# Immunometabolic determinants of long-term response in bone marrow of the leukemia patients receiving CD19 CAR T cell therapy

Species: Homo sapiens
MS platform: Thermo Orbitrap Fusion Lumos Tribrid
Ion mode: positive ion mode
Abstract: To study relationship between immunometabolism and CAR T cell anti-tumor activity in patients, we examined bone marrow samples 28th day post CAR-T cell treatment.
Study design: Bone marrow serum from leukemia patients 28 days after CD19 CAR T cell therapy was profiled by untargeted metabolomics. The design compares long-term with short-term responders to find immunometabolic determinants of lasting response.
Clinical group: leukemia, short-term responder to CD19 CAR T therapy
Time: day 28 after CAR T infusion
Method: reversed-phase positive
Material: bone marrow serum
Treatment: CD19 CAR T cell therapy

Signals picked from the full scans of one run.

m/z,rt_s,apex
350.9860,121,8.7e5
262.0135,121,8.2e5
145.0495,121,6.3e5
244.9982,121,5.7e5
233.0602,122,6.5e5
204.9794,122,5.7e5
276.1442,123,1.1e6
137.9868,124,2.2e6
154.0838,124,6.2e5
140.9820,125,1.7e6
149.0233,125,6.0e5
234.0432,126,6.5e5
130.0080,127,1.3e6
167.1630,128,2.5e6
125.9862,128,1.4e6
140.9820,130,2.1e6
126.1364,130,2.0e6
125.9862,130,1.4e6
120.0236,130,7.2e5
182.9852,131,7.4e5
128.0192,131,6.2e5
145.0495,132,6.0e5
140.9820,133,2.1e6
130.9664,135,8.6e5
153.9978,135,6.3e5
184.9925,136,1.2e6
137.0458,136,6.6e5
145.0495,136,6.6e5
212.9873,136,5.9e5
125.9862,138,1.4e6
132.1019,140,1.7e6
128.9507,140,1.4e6
129.0658,140,1.2e6
120.0235,140,7.9e5
159.0564,140,4.2e6
138.9860,140,2.7e6
140.9820,140,2.3e6
130.0079,140,1.5e6
128.0192,140,5.8e5
158.0029,141,2.6e6
294.1551,141,6.8e5
132.1019,143,1.4e6
276.1442,143,7.4e5
128.0192,143,6.3e5
154.0498,145,1.9e6
125.9862,147,1.6e6
120.0235,148,6.9e5
128.0192,151,6.3e5
137.9869,152,2.9e6
130.0079,152,1.4e6
140.9820,153,2.3e6
221.0923,153,8.1e5
120.0235,153,7.1e5
145.0495,155,6.5e5
128.9507,156,1.3e6
184.9925,156,2.7e6
156.9975,156,7.4e5
203.0030,158,7.9e5
145.0494,158,6.0e5
128.0192,159,5.9e5
128.9507,159,1.2e6
130.0079,160,1.5e6
128.0192,161,6.3e5
130.9664,162,8.5e5
132.1019,162,6.3e5
125.9862,162,1.5e6
126.1364,163,1.5e6
140.9819,164,2.1e6
130.0079,164,1.4e6
140.9820,167,2.1e6
120.0235,167,7.3e5
145.0495,167,7.1e5
140.9819,171,2.3e6
125.9862,171,1.7e6
138.9861,173,2.7e6
130.0079,173,1.5e6
130.9664,173,8.3e5
120.0235,173,7.0e5
145.0495,173,6.9e5
137.9869,175,3.1e6
128.0192,176,7.1e5
115.9700,176,6.0e5
138.9861,178,2.8e6
141.9586,178,3.8e6
145.0495,179,6.7e5
128.0192,179,6.8e5
120.0235,180,7.6e5
151.0965,180,6.1e5
253.1184,180,5.6e5
116.9663,180,5.2e6
128.9507,180,1.2e6
130.0079,183,1.4e6
140.9820,184,2.2e6
167.0562,185,7.4e5
120.0235,185,6.9e5
130.9664,186,8.0e5
128.0192,186,6.9e5
145.0495,186,6.7e5
135.9454,186,5.6e5
128.9507,187,1.2e6
140.9820,189,2.2e6
145.0495,190,7.2e5
120.0235,190,7.0e5
139.9871,190,6.6e5
125.9862,190,1.7e6
116.9663,191,5.5e6
130.0079,196,1.5e6
128.0192,196,6.9e5
120.0235,196,6.6e5
145.0495,196,6.6e5
125.9862,198,1.7e6
130.0079,198,1.5e6
126.9505,198,5.6e5
140.9819,199,2.2e6
135.9453,199,6.7e5
126.9505,200,6.1e5
141.9586,202,3.8e6
140.9819,202,2.2e6
113.9637,202,2.0e6
130.0079,202,1.3e6
120.0235,202,7.9e5
110.0087,202,6.7e5
128.9507,203,1.1e6
145.0495,203,5.9e5
128.0192,205,7.3e5
128.9507,206,1.1e6
145.0495,206,6.7e5
125.9862,207,1.6e6
151.0965,207,7.3e5
173.0785,208,8.0e5
140.9820,209,2.1e6
126.9505,209,6.0e5
130.0079,210,1.4e6
151.0965,210,7.7e5
125.9862,211,1.9e6
140.9820,213,2.2e6
145.0495,213,6.4e5
138.9861,215,2.6e6
159.9691,215,5.9e5
128.0192,215,7.4e5
128.9507,216,1.1e6
145.0495,216,6.4e5
141.9586,217,3.8e6
130.0079,217,1.4e6
126.9505,217,6.6e5
128.0192,217,7.0e5
135.9453,218,7.1e5
209.0921,219,4.2e6
192.0656,219,1.7e6
146.0600,219,6.0e5
135.9453,220,7.2e5
136.0757,220,5.9e5
128.9507,221,1.1e6
125.9862,223,1.7e6
130.0079,225,1.4e6
145.0495,225,7.1e5
128.9507,225,1.1e6
115.9700,225,6.6e5
135.9454,226,8.4e5
125.9862,227,1.7e6
128.0192,227,7.4e5
110.0087,228,6.5e5
130.0079,229,1.3e6
145.0495,230,6.7e5
120.0235,230,6.0e5
367.1501,232,1.1e6
126.9505,232,7.7e5
115.9700,233,7.3e5
140.9820,233,2.0e6
135.9454,233,8.8e5
128.0192,233,7.2e5
125.9863,235,1.7e6
126.1364,235,1.2e6
130.0079,238,1.3e6
145.0495,238,7.0e5
151.0965,240,5.7e5
128.9507,241,1.1e6
120.0236,241,5.9e5
138.9860,241,2.2e6
115.9700,241,7.7e5
128.0192,241,7.0e5
140.9820,242,1.9e6
114.9711,242,9.5e5
117.9660,242,6.3e5
126.9505,243,8.7e5
122.0874,244,1.4e6
140.9820,244,2.0e6
126.1364,245,1.1e6
126.9504,246,8.2e5
132.0524,246,1.1e6
135.9453,246,9.5e5
120.0237,246,6.3e5
141.9586,247,3.7e6
137.9869,247,2.4e6
140.9820,247,1.9e6
113.9637,247,1.6e6
153.1274,247,8.9e5
145.0495,247,7.1e5
299.0620,247,6.3e5
131.0491,249,1.4e6
138.9860,249,2.2e6
126.9504,249,8.4e5
108.0524,249,8.3e5
167.0979,250,2.0e6
126.1364,250,1.2e6
166.0947,250,1.1e6
145.0495,250,7.5e5
167.0805,250,6.0e5
150.0631,250,1.9e6
104.0575,250,1.1e6
297.0827,250,1.0e6
132.0525,252,2.8e6
131.0491,252,1.8e6
189.0716,252,1.4e6
149.0597,252,1.2e6
135.9453,252,9.2e5
168.0862,252,7.9e5
103.0542,252,7.3e5
188.0683,252,8.2e5
126.1364,254,1.1e6
126.9505,254,9.3e5
145.0495,254,6.6e5
117.9661,254,6.0e5
128.0192,254,7.6e5
125.9862,255,1.6e6
135.9453,258,1.0e6
115.9700,258,7.3e5
145.0495,258,6.7e5
115.9700,260,7.5e5
141.9586,261,3.4e6
138.9860,261,2.4e6
130.0079,261,1.2e6
120.0236,261,5.9e5
126.9505,263,1.1e6
128.0192,263,8.0e5
139.9871,265,6.1e5
117.9660,267,7.9e5
125.9862,269,1.7e6
141.9586,269,3.4e6
138.9860,269,2.2e6
140.9820,269,2.1e6
115.9700,269,8.6e5
163.9403,269,8.4e5
247.1290,269,6.8e5
115.9700,272,8.2e5
118.9629,272,6.9e5
145.0495,272,7.9e5
125.9862,273,1.5e6
114.9710,275,1.1e6
115.9700,275,9.0e5
145.0495,275,7.4e5
120.0807,275,6.5e5
118.9426,275,6.2e5
144.9611,276,1.9e6
223.0638,276,1.9e6
135.9454,276,1.2e6
126.9505,277,1.1e6
115.9700,277,7.9e5
117.9660,277,7.2e5
125.9862,280,1.6e6
115.9700,281,8.7e5
125.9862,282,1.7e6
151.0965,282,5.7e5
130.0079,283,1.2e6
128.0192,283,6.6e5
140.9820,284,2.2e6
194.9435,284,1.0e6
204.9279,284,9.7e5
115.9700,284,8.7e5
145.0495,284,7.4e5
224.8991,284,6.9e5
356.0704,284,2.0e6
357.0673,284,1.2e6
128.0192,285,7.1e5
115.9700,288,8.0e5
135.9453,289,8.4e5
145.0495,289,6.2e5
138.9860,289,2.5e6
125.9862,291,1.7e6
126.1364,291,1.1e6
140.9820,292,2.2e6
121.0841,292,7.1e5
126.9505,293,6.9e5
140.9820,294,2.4e6
120.0235,294,6.1e5
141.9585,294,3.2e6
128.9507,294,1.1e6
128.0192,294,6.9e5
110.0087,294,6.3e5
145.0495,295,6.9e5
125.9862,296,1.6e6
140.9820,297,2.5e6
137.9869,300,3.3e6
138.9861,300,3.1e6
113.9637,300,1.9e6
128.9507,300,1.2e6
123.0804,300,7.0e5
130.9664,300,8.1e5
130.0079,301,1.4e6
139.9871,304,6.5e5
130.9664,304,8.0e5
113.9636,305,2.0e6
217.9596,305,1.5e6
167.9770,305,4.7e6
532.8579,306,2.6e6
533.0584,306,2.1e6
532.6573,306,1.9e6
194.1176,306,1.1e6
533.2590,306,9.9e5
236.9388,306,6.1e5
125.9862,307,1.5e6
140.9819,309,2.6e6
130.0079,309,1.4e6
181.9928,309,7.6e5
151.0614,309,2.2e6
128.9507,309,1.3e6
130.9664,309,8.0e5
122.0964,309,7.4e5
120.0236,309,7.1e5
140.9820,310,2.3e6
459.8035,311,1.3e6
459.6027,311,1.2e6
126.1364,311,1.0e6
460.0039,311,8.4e5
574.2514,311,5.9e5
125.9862,312,1.4e6
573.2732,313,2.9e6
477.8955,313,2.8e6
477.7284,313,2.5e6
573.4737,313,2.5e6
573.0726,313,1.9e6
573.6741,313,1.2e6
329.1426,313,7.3e5
120.0235,313,7.1e5
311.1321,313,5.9e5
409.7690,313,5.9e5
126.1364,313,9.9e5
130.0079,314,1.4e6
125.9862,316,1.4e6
169.0971,316,6.7e5
211.1077,316,6.4e5
240.1020,316,5.9e5
126.1364,317,9.5e5
139.9872,317,6.4e5
130.0079,317,1.4e6
290.1602,317,6.6e5
120.0236,318,6.9e5
311.1240,318,1.0e6
125.9862,319,1.6e6
154.9693,320,5.7e5
120.0236,321,7.4e5
142.0861,321,6.4e5
142.0862,322,1.4e6
187.1078,322,8.8e5
130.0079,322,1.4e6
541.0943,323,7.1e5
535.4416,323,9.6e5
535.2411,323,7.5e5
400.1152,324,3.8e6
145.0352,325,7.1e5
290.1601,325,3.1e6
113.9637,325,2.3e6
140.9820,325,2.0e6
153.9978,325,2.0e6
232.1545,327,4.1e6
204.0866,327,1.0e6
130.9664,328,7.8e5
140.9820,329,1.9e6
116.9661,329,1.2e6
121.0284,329,9.2e5
141.9585,330,1.1e6
379.7114,330,1.7e6
130.9664,331,8.1e5
302.1601,332,7.0e5
130.0079,332,1.4e6
232.1545,333,2.7e6
181.0721,334,4.0e6
220.1181,334,2.8e6
343.0871,334,8.5e5
384.1150,334,9.2e5
312.1305,334,9.1e5
126.1364,335,8.7e5
143.0395,336,8.6e5
243.1831,336,6.8e5
195.1227,337,5.1e6
217.1047,337,3.8e6
162.9981,337,3.5e6
240.1807,337,1.9e6
141.9586,337,1.0e6
173.1285,337,8.4e5
302.1965,338,2.9e6
146.1176,338,9.1e5
125.9862,338,1.5e6
130.0079,338,1.3e6
116.9661,338,8.1e5
143.0395,339,9.5e5
376.2330,339,7.5e5
120.0235,340,6.8e5
162.9981,340,3.8e6
138.9861,340,2.0e6
